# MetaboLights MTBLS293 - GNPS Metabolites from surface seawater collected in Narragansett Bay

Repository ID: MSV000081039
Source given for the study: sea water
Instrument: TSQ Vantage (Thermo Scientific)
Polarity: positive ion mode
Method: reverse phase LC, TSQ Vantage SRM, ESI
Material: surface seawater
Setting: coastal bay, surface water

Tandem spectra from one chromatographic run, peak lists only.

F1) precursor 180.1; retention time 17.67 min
[94.9,4], [122.9,2], [135.0,12], [137.1,3], [139.9,9], [145.1,2], [152.0,23], [153.0,100], [163.0,20], [164.2,2], [166.0,12], [169.0,3]

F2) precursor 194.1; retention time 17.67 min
[58.0,7], [99.8,5], [134.2,3], [135.0,33], [152.0,7], [152.9,100], [171.0,3], [175.1,3], [176.2,5], [177.1,3], [194.1,15]

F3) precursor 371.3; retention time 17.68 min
[111.1,10], [128.9,41], [147.0,39], [201.1,6], [240.5,32], [241.1,19], [259.0,100], [263.6,8], [265.0,8], [311.3,12], [313.1,8], [324.8,7], [339.5,7], [352.9,16]

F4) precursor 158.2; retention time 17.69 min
[56.9,4], [58.0,3], [73.8,2], [96.8,17], [102.0,100], [103.0,67], [114.9,3], [116.1,5], [116.8,4], [118.0,3], [126.9,2], [138.2,3], [140.9,3], [158.1,100]

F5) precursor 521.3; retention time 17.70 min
[366.2,5], [422.2,7], [449.1,7], [461.3,6], [463.2,9], [466.4,12], [467.4,8], [474.9,5], [480.2,17], [484.3,15], [485.2,41], [489.4,7], [503.2,100], [504.5,20]

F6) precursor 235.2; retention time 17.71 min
[123.0,7], [161.1,4], [175.1,10], [179.0,100], [189.3,12], [190.8,5], [193.1,8], [194.0,37], [199.2,6], [203.0,5], [206.3,4], [214.7,10], [217.1,44], [235.2,14]

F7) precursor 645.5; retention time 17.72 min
[402.0,11], [405.5,4], [441.3,14], [487.8,8], [509.1,25], [570.4,9], [589.6,6], [591.2,4], [607.4,16], [609.8,19], [612.9,14], [627.2,100]

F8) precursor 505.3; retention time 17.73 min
[325.0,13], [363.4,14], [388.8,16], [423.4,15], [432.9,13], [447.2,23], [455.5,7], [461.5,11], [467.0,12], [469.3,20], [476.8,11], [487.0,100], [487.5,11], [495.1,29]

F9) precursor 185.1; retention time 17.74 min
[83.1,3], [110.9,100], [129.0,2], [141.0,5], [143.1,3], [143.9,16], [148.9,3], [153.0,16], [164.0,2], [166.9,37]

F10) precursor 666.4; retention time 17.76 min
[307.2,22], [317.4,38], [325.2,72], [431.3,24], [463.5,63], [469.2,100], [476.5,23], [486.9,44], [559.7,30], [594.3,29], [620.9,28], [631.4,38], [648.5,37], [649.4,84]

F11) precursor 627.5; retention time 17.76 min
[299.3,10], [405.3,10], [430.2,11], [435.4,10], [441.1,21], [449.3,10], [467.4,10], [519.5,21], [555.3,41], [573.3,41], [591.3,70], [609.1,100], [609.7,21], [618.9,15]

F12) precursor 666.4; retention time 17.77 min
[389.3,3], [463.3,27], [553.6,7], [631.5,15], [649.5,100], [650.4,6]

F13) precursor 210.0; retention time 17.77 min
[109.0,21], [127.2,100], [128.0,11], [130.9,16], [151.1,12], [167.0,10], [168.1,18], [169.0,54], [173.8,20], [178.1,11], [192.0,33], [194.0,54], [195.1,25], [210.1,42]

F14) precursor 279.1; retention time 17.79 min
[201.0,100], [202.0,44], [219.0,2], [279.1,67]

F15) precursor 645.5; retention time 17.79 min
[199.1,7], [356.9,21], [379.4,9], [389.1,7], [441.4,15], [485.2,20], [525.2,10], [580.8,9], [600.7,19], [601.3,23], [611.3,18], [628.5,7], [629.3,100], [630.1,15]

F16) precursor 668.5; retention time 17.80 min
[463.4,22], [464.2,16], [466.6,3], [509.5,10], [510.4,3], [553.4,14], [554.3,4], [576.1,4], [631.5,18], [632.5,13], [648.9,4], [649.5,100], [650.4,77], [651.4,7]

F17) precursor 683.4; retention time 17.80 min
[237.1,13], [251.1,17], [404.0,8], [405.1,15], [405.8,9], [419.2,15], [423.1,26], [433.4,8], [437.4,38], [479.4,50], [603.4,15], [621.4,100], [647.2,32], [665.5,26]

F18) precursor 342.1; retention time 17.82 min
[224.8,2], [294.1,3], [302.1,2], [303.3,10], [315.2,32], [323.2,3], [324.1,52], [324.9,5], [333.0,100]

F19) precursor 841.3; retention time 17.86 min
[286.2,3], [449.5,2], [563.2,57], [564.2,100], [823.6,2], [841.7,56]

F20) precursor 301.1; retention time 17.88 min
[149.1,5], [173.0,4], [191.3,4], [215.2,7], [218.3,8], [222.2,10], [227.1,4], [255.2,12], [258.3,7], [264.3,4], [277.3,4], [283.1,23], [291.8,4], [301.0,100]

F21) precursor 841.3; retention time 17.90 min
[285.0,9], [551.0,4], [563.2,30], [564.2,100], [565.1,35], [707.0,2], [784.9,4]

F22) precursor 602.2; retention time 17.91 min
[175.2,14], [214.0,16], [227.0,12], [281.0,8], [326.0,10], [387.0,18], [519.1,24], [526.2,23], [557.8,35], [558.8,54], [569.0,14], [571.9,26], [585.7,22], [586.3,100]

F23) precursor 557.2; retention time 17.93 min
[279.1,71], [280.1,100], [281.1,30], [291.1,2], [541.1,19], [541.8,2], [542.4,2]

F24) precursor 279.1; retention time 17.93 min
[200.9,44], [202.0,100], [203.0,35], [220.1,3]

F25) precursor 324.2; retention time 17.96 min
[268.1,98], [269.1,100], [279.1,4], [280.2,37], [307.3,8], [324.1,10]

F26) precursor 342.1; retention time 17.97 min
[162.9,12], [211.1,8], [213.2,7], [215.1,7], [238.0,7], [247.3,7], [279.3,6], [301.2,9], [301.9,10], [307.5,7], [324.1,8], [324.9,12], [325.5,100], [327.3,6]

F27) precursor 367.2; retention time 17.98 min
[177.1,2], [185.1,3], [203.2,3], [251.1,3], [275.3,2], [280.2,9], [285.3,3], [295.2,7], [303.2,3], [313.3,19], [321.3,6], [331.0,53], [348.4,3], [349.1,100]

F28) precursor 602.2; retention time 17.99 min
[279.1,3], [284.1,9], [334.9,12], [393.0,5], [451.2,7], [508.2,6], [542.6,5], [543.7,4], [556.3,4], [558.9,4], [565.9,22], [579.3,24], [585.1,100], [593.3,3]

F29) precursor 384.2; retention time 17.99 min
[177.1,23], [183.2,24], [233.1,45], [249.1,33], [285.2,24], [295.2,45], [299.3,14], [313.2,65], [317.3,55], [331.1,100], [339.1,15], [349.1,91], [366.2,35], [366.8,21]

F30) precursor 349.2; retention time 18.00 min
[163.2,5], [191.2,4], [197.1,3], [249.2,5], [277.1,10], [291.1,4], [295.3,12], [299.1,3], [303.1,11], [313.1,33], [317.3,4], [331.2,100], [340.3,5], [349.3,3]

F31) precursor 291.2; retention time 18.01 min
[111.0,4], [135.0,7], [151.1,12], [161.1,6], [179.1,7], [181.2,3], [189.1,9], [197.0,100], [207.1,50], [217.2,3], [231.1,5], [235.0,6], [255.3,4], [273.1,17]

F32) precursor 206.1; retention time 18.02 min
[72.0,13], [97.1,4], [114.0,6], [125.1,2], [128.0,2], [170.1,100], [206.0,21]

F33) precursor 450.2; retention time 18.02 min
[221.1,38], [237.3,42], [277.3,30], [280.3,23], [289.4,28], [313.1,24], [333.1,22], [334.8,44], [341.3,19], [405.1,31], [408.9,100], [414.1,26], [432.4,86], [441.7,95]

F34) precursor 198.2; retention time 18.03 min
[80.9,4], [81.9,5], [82.9,6], [84.1,5], [95.1,4], [100.0,6], [108.1,4], [157.1,9], [157.9,100], [163.2,4], [167.0,5], [181.0,43], [184.3,4], [187.0,4]

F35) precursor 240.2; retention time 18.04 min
[93.0,7], [128.1,9], [135.1,10], [142.2,8], [149.1,10], [152.0,8], [159.1,22], [177.0,19], [184.3,9], [195.1,19], [212.1,7], [222.2,100], [228.4,8], [240.1,19]

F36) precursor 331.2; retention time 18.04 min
[187.0,11], [199.3,8], [203.1,6], [217.2,6], [249.1,5], [261.1,5], [267.2,8], [271.2,13], [277.3,13], [285.3,10], [295.1,33], [299.3,7], [313.1,100], [331.3,11]

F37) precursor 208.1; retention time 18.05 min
[71.8,24], [114.0,8], [128.0,6], [134.0,4], [149.0,11], [162.1,3], [166.8,21], [170.1,100], [172.0,3], [180.0,3], [185.0,3], [190.1,3], [191.1,3], [208.1,51]

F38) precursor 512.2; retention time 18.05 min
[189.0,33], [286.0,20], [325.1,13], [338.8,16], [366.2,24], [377.2,11], [437.1,16], [454.7,22], [471.0,100], [479.2,9], [493.1,26], [493.8,26], [494.3,13], [502.9,16]

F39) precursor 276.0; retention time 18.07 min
[108.9,5], [149.0,8], [163.1,14], [185.1,8], [205.2,8], [207.1,6], [215.2,21], [229.2,8], [230.1,5], [234.4,19], [234.9,100], [258.2,6], [259.1,16], [276.4,19]

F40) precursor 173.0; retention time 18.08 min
[88.9,2], [116.1,18], [130.1,34], [131.1,6], [131.9,100], [149.8,4], [155.1,7], [173.2,19]

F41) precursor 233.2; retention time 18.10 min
[121.0,15], [145.0,6], [149.1,22], [159.0,44], [173.0,3], [177.0,6], [187.0,3], [189.1,7], [191.0,19], [197.3,3], [212.4,5], [215.1,45], [216.1,4], [233.2,100]

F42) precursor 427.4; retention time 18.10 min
[129.0,35], [147.1,3], [221.0,5], [251.1,7], [269.0,100], [273.2,5], [287.0,31], [301.3,4], [315.3,4], [346.3,8], [366.2,13], [380.9,3], [382.1,3], [409.2,4]

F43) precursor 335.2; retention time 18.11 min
[148.8,7], [189.1,6], [192.9,7], [199.4,8], [204.9,7], [217.6,8], [251.5,9], [252.2,8], [261.2,7], [271.3,17], [289.1,25], [299.3,22], [317.2,100], [335.5,10]

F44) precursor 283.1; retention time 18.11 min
[109.0,10], [134.0,30], [139.0,17], [163.1,10], [173.1,13], [183.1,10], [205.1,44], [211.0,18], [223.0,100], [237.3,9], [247.1,34], [255.2,14], [265.1,88], [283.3,27]

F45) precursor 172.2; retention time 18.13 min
[59.9,1], [89.0,2], [90.0,2], [116.0,18], [125.9,1], [130.0,40], [155.0,1], [172.1,100]

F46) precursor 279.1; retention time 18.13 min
[170.1,7], [200.9,86], [202.0,100], [203.1,3], [219.0,6], [220.2,4], [235.2,2], [238.9,2], [279.1,36]

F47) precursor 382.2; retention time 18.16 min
[185.2,3], [272.7,3], [283.2,2], [292.4,8], [296.9,4], [325.2,3], [329.0,14], [337.0,6], [339.7,5], [341.1,5], [346.0,7], [347.2,19], [363.8,3], [365.1,100]

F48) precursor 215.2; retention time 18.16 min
[94.9,9], [108.9,13], [121.0,14], [157.8,11], [159.1,10], [169.0,12], [170.9,22], [173.0,22], [173.9,33], [183.1,11], [194.1,15], [197.0,100], [202.8,9], [215.1,30]

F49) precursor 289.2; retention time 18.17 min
[145.1,7], [151.3,11], [159.1,12], [187.1,12], [205.1,10], [211.0,8], [215.1,32], [225.4,7], [229.1,19], [243.3,7], [247.9,18], [271.1,100], [272.0,8], [289.4,22]

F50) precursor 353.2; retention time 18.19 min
[177.1,14], [220.2,10], [221.2,11], [254.3,10], [261.1,19], [275.3,20], [279.1,10], [283.9,13], [306.9,13], [311.0,11], [311.8,24], [317.3,21], [335.1,100], [353.3,36]

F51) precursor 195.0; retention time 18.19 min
[57.9,6], [89.0,3], [133.1,8], [135.0,26], [138.0,11], [149.0,6], [152.9,8], [153.9,100], [159.0,4], [166.0,3], [174.7,3], [176.2,4], [176.9,14], [195.1,9]

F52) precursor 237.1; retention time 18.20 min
[105.1,11], [113.0,10], [124.9,11], [147.2,12], [149.1,10], [159.0,25], [177.0,14], [181.0,11], [191.1,22], [195.1,22], [195.9,31], [205.1,17], [219.1,100], [237.0,18]

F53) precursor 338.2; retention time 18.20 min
[154.1,11], [172.1,12], [190.1,11], [239.7,13], [256.3,27], [279.2,32], [292.2,27], [293.0,100], [295.1,19], [296.3,34], [297.0,74], [297.8,10], [320.1,36], [338.3,46]

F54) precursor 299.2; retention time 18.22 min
[157.1,7], [183.0,7], [185.1,11], [197.1,13], [199.2,11], [215.2,6], [237.1,9], [239.1,17], [243.0,8], [253.2,37], [263.1,53], [271.1,11], [281.2,100], [299.2,17]

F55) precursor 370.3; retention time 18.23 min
[145.9,22], [161.4,21], [172.2,24], [173.2,26], [281.3,23], [284.1,20], [324.8,25], [327.1,52], [328.1,100], [328.7,22], [329.3,27], [334.2,32], [338.2,42], [352.2,47]

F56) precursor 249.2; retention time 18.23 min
[107.0,7], [142.3,5], [161.0,8], [171.3,9], [173.1,15], [175.2,55], [185.2,6], [192.6,15], [193.1,24], [195.1,13], [203.2,10], [207.3,6], [231.1,100], [249.2,18]

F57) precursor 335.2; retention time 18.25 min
[190.2,6], [220.0,7], [263.9,5], [275.2,5], [281.4,8], [282.0,6], [283.2,6], [293.0,10], [294.3,5], [295.0,8], [300.2,44], [301.1,4], [318.1,100], [319.2,10]

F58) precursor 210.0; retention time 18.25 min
[127.1,100], [153.1,15], [154.1,39], [168.2,14], [168.9,75], [173.9,17], [182.1,14], [189.2,46], [191.3,19], [192.2,50], [193.1,18], [194.1,37], [195.3,12], [210.0,87]

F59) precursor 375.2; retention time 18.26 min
[155.1,6], [194.2,4], [217.2,6], [244.3,5], [246.9,4], [255.2,14], [263.2,7], [278.1,5], [292.2,4], [293.3,5], [296.8,6], [303.4,13], [343.0,11], [357.2,100]

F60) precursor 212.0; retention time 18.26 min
[96.0,11], [119.1,13], [155.1,16], [161.4,15], [166.1,10], [169.2,18], [170.0,76], [170.9,29], [178.1,12], [191.1,21], [193.1,10], [194.1,70], [199.9,14], [212.1,100]

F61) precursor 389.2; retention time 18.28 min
[139.0,13], [149.1,13], [225.1,12], [291.1,16], [303.3,13], [308.1,11], [319.1,25], [320.0,67], [324.8,23], [347.1,11], [353.3,61], [371.2,100], [371.8,10], [389.1,71]

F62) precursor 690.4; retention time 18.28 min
[204.3,38], [314.1,10], [378.1,25], [424.6,30], [443.3,29], [450.9,13], [463.1,21], [493.2,100], [643.9,46], [655.5,32], [658.8,89], [662.5,35], [671.8,63], [672.6,52]

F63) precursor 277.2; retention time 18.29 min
[171.1,100], [179.2,11], [193.1,7], [211.1,7], [222.1,7], [223.3,6], [231.1,17], [233.3,7], [235.2,32], [240.9,10], [245.0,6], [256.6,7], [259.2,53], [277.0,10]

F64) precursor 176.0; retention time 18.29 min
[100.2,7], [131.1,19], [131.9,8], [133.0,8], [134.0,24], [134.8,16], [148.0,17], [152.8,11], [155.0,91], [155.5,100], [158.1,50], [159.1,26], [164.2,22], [176.1,23]

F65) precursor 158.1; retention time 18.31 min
[56.9,2], [102.0,44], [107.0,2], [115.9,3], [116.8,17], [137.2,2], [139.9,2], [158.1,100]

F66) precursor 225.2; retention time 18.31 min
[82.9,3], [95.0,3], [99.9,100], [109.0,9], [121.0,3], [123.1,3], [143.0,9], [151.0,4], [183.2,5], [184.0,6], [188.9,3], [207.1,21], [210.2,7], [225.1,63]

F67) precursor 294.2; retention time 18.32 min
[109.8,8], [200.9,7], [209.3,6], [212.1,6], [214.4,6], [216.9,15], [234.7,5], [249.2,7], [252.2,5], [252.8,15], [266.1,13], [276.2,37], [277.1,100], [294.3,44]

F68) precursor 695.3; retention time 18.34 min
[203.0,4], [259.1,9], [365.2,16], [421.2,6], [477.3,8], [523.2,7], [533.4,100], [547.5,16], [596.8,5], [600.9,5], [613.3,3], [615.1,6], [677.3,14], [695.4,8]

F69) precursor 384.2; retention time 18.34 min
[233.0,35], [251.1,33], [263.4,30], [277.0,40], [279.0,28], [295.2,46], [302.3,29], [313.2,87], [331.0,85], [339.0,25], [348.5,50], [349.3,93], [366.1,100], [384.2,36]

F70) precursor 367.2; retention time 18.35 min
[217.1,21], [273.0,18], [280.1,22], [295.1,18], [308.9,16], [320.8,26], [326.2,18], [331.0,34], [343.6,15], [348.3,17], [349.1,100], [357.8,19], [358.3,23], [367.3,25]

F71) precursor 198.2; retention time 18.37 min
[81.1,10], [81.9,7], [83.0,6], [83.9,6], [94.0,5], [96.9,7], [97.9,11], [114.1,6], [135.0,5], [158.0,100], [163.0,41], [171.2,5], [178.2,6], [181.0,37]

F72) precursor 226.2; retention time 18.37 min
[83.1,3], [98.0,4], [100.0,100], [101.0,74], [126.1,9], [127.0,8], [143.1,8], [144.2,12], [184.2,3], [184.8,13], [190.0,3], [208.0,8], [211.4,2], [226.1,76]

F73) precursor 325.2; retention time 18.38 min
[213.1,4], [268.2,26], [269.2,100], [280.3,3], [289.1,3], [307.2,5], [325.3,9]

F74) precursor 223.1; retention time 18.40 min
[127.4,4], [163.1,8], [167.1,5], [177.0,100], [179.2,4], [180.6,5], [181.1,9], [181.9,25], [196.0,5], [205.1,88], [206.0,6], [206.9,6], [211.4,12], [223.0,16]

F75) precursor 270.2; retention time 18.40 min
[170.4,7], [214.2,6], [225.1,100], [226.0,32], [228.9,11], [229.5,6], [235.3,6], [238.4,6], [241.1,21], [241.9,6], [243.0,17], [252.1,33], [252.9,8], [270.2,37]

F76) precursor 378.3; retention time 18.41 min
[145.0,24], [161.1,13], [216.6,34], [251.1,21], [266.1,8], [279.1,8], [289.1,47], [297.3,11], [315.2,12], [318.6,8], [343.3,14], [350.1,12], [360.1,26], [361.0,100]

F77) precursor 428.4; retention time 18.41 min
[268.7,46], [269.3,84], [270.0,87], [279.4,48], [286.9,100], [311.5,44], [317.1,30], [350.3,31], [379.2,36], [389.9,49], [410.2,73], [411.1,31], [419.2,96], [428.5,45]

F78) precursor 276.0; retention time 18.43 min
[137.7,10], [147.3,9], [214.1,9], [215.1,100], [216.1,77], [218.9,7], [229.1,10], [231.2,7], [233.3,8], [234.9,40], [256.4,12], [258.0,27], [267.9,9], [276.2,23]

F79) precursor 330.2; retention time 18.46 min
[151.0,8], [158.1,10], [187.0,8], [205.2,28], [248.2,23], [265.4,10], [269.2,14], [275.0,26], [287.8,37], [297.3,17], [305.2,27], [312.1,67], [313.0,100], [330.3,50]

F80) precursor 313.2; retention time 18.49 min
[194.1,8], [198.2,6], [205.3,3], [215.2,16], [250.2,4], [268.0,5], [268.9,10], [272.0,14], [272.9,7], [273.9,3], [293.0,11], [296.0,100], [297.0,16], [304.6,9]

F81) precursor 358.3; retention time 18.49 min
[276.2,3], [277.2,23], [295.0,100], [312.9,22], [340.3,3]

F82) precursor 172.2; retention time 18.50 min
[72.0,1], [88.9,3], [89.9,3], [116.0,17], [125.9,3], [129.6,1], [130.1,39], [131.0,2], [154.0,2], [172.1,100]

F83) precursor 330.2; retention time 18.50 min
[107.0,5], [159.2,4], [175.2,8], [193.3,6], [209.8,6], [231.0,7], [257.2,9], [271.1,39], [285.3,21], [286.9,4], [295.3,19], [299.1,9], [313.2,100], [314.1,7]

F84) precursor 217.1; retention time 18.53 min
[73.2,2], [80.9,3], [127.1,4], [157.1,3], [174.9,3], [176.0,5], [185.2,3], [196.4,100], [199.1,15], [200.2,4], [204.7,14], [205.3,11], [214.4,2], [217.0,25]

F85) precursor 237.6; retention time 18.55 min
[135.2,12], [159.2,31], [161.1,14], [177.1,48], [181.0,28], [187.1,25], [191.1,13], [195.1,36], [196.0,27], [201.2,20], [209.1,34], [219.1,100], [220.2,42], [225.4,32]

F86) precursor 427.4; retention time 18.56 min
[129.0,22], [147.2,7], [231.1,7], [262.0,6], [268.8,100], [287.1,46], [301.0,4], [315.2,22], [368.7,5], [371.3,6], [381.4,7], [383.1,9], [403.3,8], [409.2,23]

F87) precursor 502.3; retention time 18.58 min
[249.2,3], [305.3,11], [317.9,3], [321.9,4], [323.3,38], [438.8,3], [456.4,4], [467.3,100], [484.7,25], [485.7,3]

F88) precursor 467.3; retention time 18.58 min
[145.2,26], [147.2,20], [157.0,17], [171.1,24], [211.1,16], [213.2,73], [225.3,14], [231.1,16], [255.2,16], [305.2,100], [339.3,24], [375.3,15], [431.2,27], [449.3,47]

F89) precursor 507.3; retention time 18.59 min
[173.0,5], [185.2,18], [203.1,56], [259.1,34], [320.6,18], [345.3,100], [360.8,9], [401.2,5], [463.2,13], [470.3,10], [471.4,7], [489.2,64], [493.4,5], [507.1,24]

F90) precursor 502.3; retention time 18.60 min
[160.1,3], [213.1,3], [214.3,7], [306.2,8], [317.1,3], [318.1,2], [323.3,6], [324.1,24], [403.3,6], [422.2,2], [445.4,3], [468.2,100], [484.9,3], [485.7,41]

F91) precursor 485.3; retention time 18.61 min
[213.1,10], [231.2,3], [305.0,3], [323.2,16], [366.8,4], [373.4,4], [389.4,13], [422.1,3], [431.3,9], [439.1,3], [448.2,3], [449.2,4], [467.2,100], [468.0,21]
